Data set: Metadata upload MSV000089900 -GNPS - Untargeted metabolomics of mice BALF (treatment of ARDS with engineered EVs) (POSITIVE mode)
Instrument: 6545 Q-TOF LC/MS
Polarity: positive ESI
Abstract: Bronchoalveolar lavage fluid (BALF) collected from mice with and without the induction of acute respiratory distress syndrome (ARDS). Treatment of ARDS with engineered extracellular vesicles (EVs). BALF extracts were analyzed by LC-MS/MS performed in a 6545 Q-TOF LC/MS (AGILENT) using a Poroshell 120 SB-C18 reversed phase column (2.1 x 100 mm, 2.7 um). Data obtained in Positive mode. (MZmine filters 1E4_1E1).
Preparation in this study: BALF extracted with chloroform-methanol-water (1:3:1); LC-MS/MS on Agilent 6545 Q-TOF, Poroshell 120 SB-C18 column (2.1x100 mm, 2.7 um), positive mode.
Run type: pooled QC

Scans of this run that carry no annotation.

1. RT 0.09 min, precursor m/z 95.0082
peak,mass/charge,Relative
1,64.9939,92
2,72.0208,11
3,76.9943,58
4,78.9921,117
5,79.0132,12
6,88.9905,62
7,95.0081,999

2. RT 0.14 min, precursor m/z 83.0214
peak,mass/charge,Relative
1,55.0520,999
2,58.9709,697
3,59.0001,57

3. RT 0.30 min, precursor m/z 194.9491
peak,mass/charge,Relative
1,84.9594,19
2,116.9845,29
3,130.9658,450
4,140.9569,44
5,148.9423,32
6,149.0007,29
7,149.0132,17
8,149.8923,28
9,162.9506,91
10,162.9885,53
11,164.9498,13
12,174.9735,49
13,176.7815,26
14,176.9701,382
15,194.9516,999

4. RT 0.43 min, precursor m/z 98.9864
peak,mass/charge,Relative
1,54.9842,21
2,56.9654,83
3,60.9876,455
4,62.9807,252
5,70.9397,36
6,70.9796,151
7,78.9862,87
8,80.9731,999
9,80.9905,228
10,82.9576,23
11,84.9590,51
12,94.9671,120
13,98.9846,881

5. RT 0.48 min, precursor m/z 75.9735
peak,mass/charge,Relative
1,58.0338,999
2,58.0670,946
3,58.9286,41
4,59.0728,754
5,67.6565,45

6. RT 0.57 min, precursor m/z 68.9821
peak,mass/charge,Relative
1,69.0473,999

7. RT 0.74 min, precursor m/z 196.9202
peak,mass/charge,Relative
1,79.0978,30
2,117.9709,64
3,132.9702,169
4,132.9977,90
5,133.0136,30
6,147.0659,16
7,150.9426,32
8,162.9241,21
9,164.9699,245
10,165.0217,68
11,178.9108,354
12,178.9452,112
13,178.9826,122
14,179.0665,83
15,179.1455,15
16,187.8994,43
17,196.9203,999

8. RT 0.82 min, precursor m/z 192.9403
peak,mass/charge,Relative
1,72.9863,211
2,73.0631,48
3,74.9496,136
4,75.0665,35
5,84.9590,964
6,88.9809,51
7,100.9325,999
8,112.9722,72
9,114.9887,74
10,115.0241,160
11,115.0341,101
12,118.9100,140
13,118.9448,302
14,118.9841,29
15,120.9513,211
16,127.0064,61
17,128.9446,181
18,132.9857,65
19,138.9628,179
20,142.9526,118
21,142.9877,39
22,146.9592,75
23,146.9855,106
24,147.9342,302
25,147.9772,32
26,148.9553,31
27,150.9471,130
28,156.9687,203
29,160.9841,110
30,161.0202,113
31,162.9792,171
32,164.9514,37
33,172.9358,62
34,172.9734,59
35,174.9673,44
36,175.0254,163

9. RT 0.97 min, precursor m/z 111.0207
peak,mass/charge,Relative
1,60.9876,50
2,62.9892,43
3,87.9905,84
4,90.9978,37
5,92.9469,52
6,92.9739,25
7,92.9997,184
8,93.0124,999
9,111.0207,803

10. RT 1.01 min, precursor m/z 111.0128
peak,mass/charge,Relative
1,55.0019,70
2,62.9917,50
3,83.0129,18
4,84.9599,65
5,92.9420,61
6,92.9733,72
7,93.0111,734
8,93.0920,21
9,101.9629,76
10,111.0108,999

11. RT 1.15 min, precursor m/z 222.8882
peak,mass/charge,Relative
1,96.9177,11
2,164.9293,404
3,222.8883,999

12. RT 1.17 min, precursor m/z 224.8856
peak,mass/charge,Relative
1,96.9221,325
2,164.9214,180
3,224.8838,999

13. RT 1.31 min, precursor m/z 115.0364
peak,mass/charge,Relative
1,69.0357,316
2,70.0642,999
3,97.0769,116

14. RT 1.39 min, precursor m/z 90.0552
peak,mass/charge,Relative
1,72.0858,999

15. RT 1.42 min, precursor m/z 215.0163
peak,mass/charge,Relative
1,80.9470,122
2,96.9220,341
3,136.9309,162
4,144.0989,241
5,215.0125,999

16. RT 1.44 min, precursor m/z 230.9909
peak,mass/charge,Relative
1,60.0784,618
2,61.0856,306
3,70.0640,206
4,80.9486,999
5,86.0067,333
6,127.0319,53
7,187.1116,203
8,212.9984,688
9,213.0775,22

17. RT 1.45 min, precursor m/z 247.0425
peak,mass/charge,Relative
1,82.9440,529
2,98.9801,326
3,104.1093,95
4,186.9115,999
5,200.8926,924
6,200.9196,107
7,229.0249,731
8,229.1253,978

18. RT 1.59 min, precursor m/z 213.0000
peak,mass/charge,Relative
1,82.9437,66
2,96.9214,999
3,96.9698,25
4,125.0898,164
5,194.9346,53

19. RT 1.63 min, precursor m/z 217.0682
peak,mass/charge,Relative
1,73.9932,54
2,80.9507,200
3,90.9752,97
4,96.9204,36
5,180.9077,60
6,185.0363,198
7,217.0701,999

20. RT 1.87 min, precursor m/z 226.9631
peak,mass/charge,Relative
1,99.0413,85
2,117.0374,50
3,118.9199,67
4,136.9304,999
5,137.0050,134
6,154.9905,54
7,180.9561,145
8,181.0181,83
9,181.0361,25
10,182.9396,43
11,208.9495,51
12,226.9647,61

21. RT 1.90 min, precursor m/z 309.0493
peak,mass/charge,Relative
1,56.9657,29
2,100.9923,78
3,102.9416,30
4,128.9858,577
5,135.0032,348
6,145.0168,83
7,164.9804,36
8,173.0124,999
9,174.9891,58
10,201.0084,128
11,218.8816,21
12,218.9292,73
13,218.9515,34
14,219.0183,286

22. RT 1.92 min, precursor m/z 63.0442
peak,mass/charge,Relative
1,60.1050,227
2,63.0421,999

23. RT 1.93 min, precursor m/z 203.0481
peak,mass/charge,Relative
1,85.0116,178
2,85.0284,659
3,94.9970,235
4,100.0760,72
5,113.0216,999
6,129.0357,38
7,129.1032,43
8,131.0146,22
9,135.0022,63
10,135.0212,24
11,139.0244,369
12,145.0458,46
13,157.0355,165
14,164.9283,48
15,167.0190,96

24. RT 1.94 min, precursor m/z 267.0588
peak,mass/charge,Relative
1,128.9853,372
2,130.9872,500
3,135.0049,582
4,136.9299,556
5,136.9509,82
6,172.8625,200
7,173.0102,129
8,176.9269,181
9,176.9887,352
10,198.9743,227
11,203.0072,241
12,256.8759,374
13,256.9600,22
14,267.0596,999

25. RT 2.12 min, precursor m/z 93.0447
peak,mass/charge,Relative
1,63.9219,7
2,74.9284,99
3,74.9985,92
4,93.0440,999

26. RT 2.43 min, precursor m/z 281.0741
peak,mass/charge,Relative
1,81.9592,51
2,102.9683,46
3,145.0029,44
4,148.9523,55
5,152.0312,999
6,170.0807,39
7,170.9848,28
8,172.9978,75
9,198.9798,314
10,230.9661,111

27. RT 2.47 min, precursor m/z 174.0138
peak,mass/charge,Relative
1,128.9856,118
2,129.9724,14
3,141.9574,58
4,141.9817,6
5,155.8980,48
6,155.9504,49
7,157.0103,33
8,174.0144,999

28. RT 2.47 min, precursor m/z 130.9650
peak,mass/charge,Relative
1,84.0423,59
2,84.9599,999
3,85.0498,175
4,86.9534,61
5,98.9838,78
6,102.9404,83
7,121.9918,72
8,130.9636,463

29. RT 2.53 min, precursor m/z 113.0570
peak,mass/charge,Relative
1,60.9820,282
2,71.0467,110
3,76.9980,467
4,94.9899,999
5,95.0335,27
6,96.0778,329

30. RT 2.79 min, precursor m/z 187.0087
peak,mass/charge,Relative
1,60.9974,41
2,68.9816,119
3,98.9915,371
4,104.9568,122
5,113.0098,52
6,118.9195,120
7,124.9606,93
8,125.9001,108
9,127.0727,148
10,129.9599,171
11,136.9312,999
12,138.9803,181
13,140.9505,54
14,141.0055,155
15,142.9479,31
16,155.0194,151
17,168.9463,127
18,168.9975,429

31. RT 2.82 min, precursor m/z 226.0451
peak,mass/charge,Relative
1,67.0180,106
2,83.9489,131
3,84.9561,61
4,119.0167,137
5,131.0043,125
6,226.0442,999

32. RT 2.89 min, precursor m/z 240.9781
peak,mass/charge,Relative
1,118.9202,31
2,142.9465,290
3,159.0803,18
4,169.9897,26
5,170.2222,20
6,194.9305,24
7,203.9262,11
8,204.9635,110
9,208.9086,54
10,209.1647,48
11,209.9740,47
12,223.0089,25
13,224.0678,39
14,231.9587,46
15,240.9787,999

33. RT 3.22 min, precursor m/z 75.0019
peak,mass/charge,Relative
1,74.8710,26
2,74.9310,999
3,74.9624,12
4,74.9738,7
5,75.0030,78
6,75.0261,159
7,75.0448,167

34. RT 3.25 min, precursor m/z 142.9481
peak,mass/charge,Relative
1,56.9630,295
2,68.9810,92
3,74.9309,848
4,75.0016,929
5,77.0155,270
6,81.0682,119
7,82.9415,332
8,83.0210,241
9,83.0387,50
10,84.9608,212
11,88.9551,287
12,88.9713,45
13,89.0178,543
14,92.9006,259
15,92.9787,214
16,94.9838,579
17,97.0669,518
18,97.1077,22
19,110.9781,999
20,118.9186,528
21,124.9167,80
22,136.9332,269
23,142.9499,123

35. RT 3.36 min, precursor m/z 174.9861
peak,mass/charge,Relative
1,55.0202,134
2,55.0538,37
3,56.9649,408
4,61.0394,51
5,70.9778,29
6,73.0245,114
7,84.9601,974
8,87.0069,161
9,92.8966,63
10,98.9761,49
11,99.8944,22
12,100.9899,999
13,101.0404,23
14,110.9749,188
15,111.0119,166
16,111.0434,232
17,112.9671,91
18,113.9904,235
19,116.9756,90
20,120.9481,50
21,124.9621,34
22,128.9866,556
23,138.9305,290
24,138.9613,303
25,139.0028,191
26,142.9462,491
27,156.9740,76
28,157.0444,37
29,157.9297,25
30,158.0606,224

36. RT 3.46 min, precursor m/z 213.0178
peak,mass/charge,Relative
1,84.9559,608
2,84.9817,36
3,84.9913,29
4,156.8999,93
5,166.9554,85
6,167.0093,49
7,176.9595,61
8,180.9452,470
9,194.8548,145
10,194.8879,714
11,194.9346,148
12,194.9605,387
13,213.0193,999

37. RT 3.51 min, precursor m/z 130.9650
peak,mass/charge,Relative
1,84.9596,999
2,86.9713,45
3,98.9836,39
4,102.9442,111
5,102.9951,28
6,130.9643,615

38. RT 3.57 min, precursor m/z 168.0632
peak,mass/charge,Relative
1,69.0413,14
2,115.9181,67
3,118.0131,56
4,118.1284,6
5,132.9964,79
6,135.9595,29
7,136.0243,137
8,136.9313,168
9,140.0066,80
10,141.0014,95
11,150.0095,40
12,150.0376,213
13,151.0943,195
14,168.0629,999

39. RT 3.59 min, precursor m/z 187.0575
peak,mass/charge,Relative
1,61.0399,35
2,76.9268,25
3,82.9781,20
4,84.9587,86
5,88.9055,29
6,90.9026,47
7,98.0387,23
8,98.9821,58
9,118.9173,87
10,118.9652,22
11,124.9662,143
12,130.9379,72
13,134.9409,54
14,136.9305,999
15,136.9723,140
16,138.9792,139
17,140.9240,76
18,140.9542,98
19,150.9906,107
20,152.9688,29
21,154.9402,206
22,154.9709,59
23,155.0042,24
24,159.1152,74
25,168.9473,108
26,168.9906,75
27,187.0564,143

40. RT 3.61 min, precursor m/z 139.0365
peak,mass/charge,Relative
1,60.9851,262
2,70.9789,831
3,71.0100,32
4,74.9314,999
5,75.0004,161
6,76.9510,36
7,80.9487,163
8,84.9582,475
9,88.9517,307
10,88.9621,99
11,89.0164,431
12,90.9951,298
13,91.0338,23
14,95.0300,69
15,100.9526,350
16,103.0093,82
17,106.9798,231
18,107.0293,229
19,107.0503,64
20,120.9213,56
21,120.9523,198
22,121.0007,125
23,121.0374,317
24,134.9438,56
25,136.9324,334
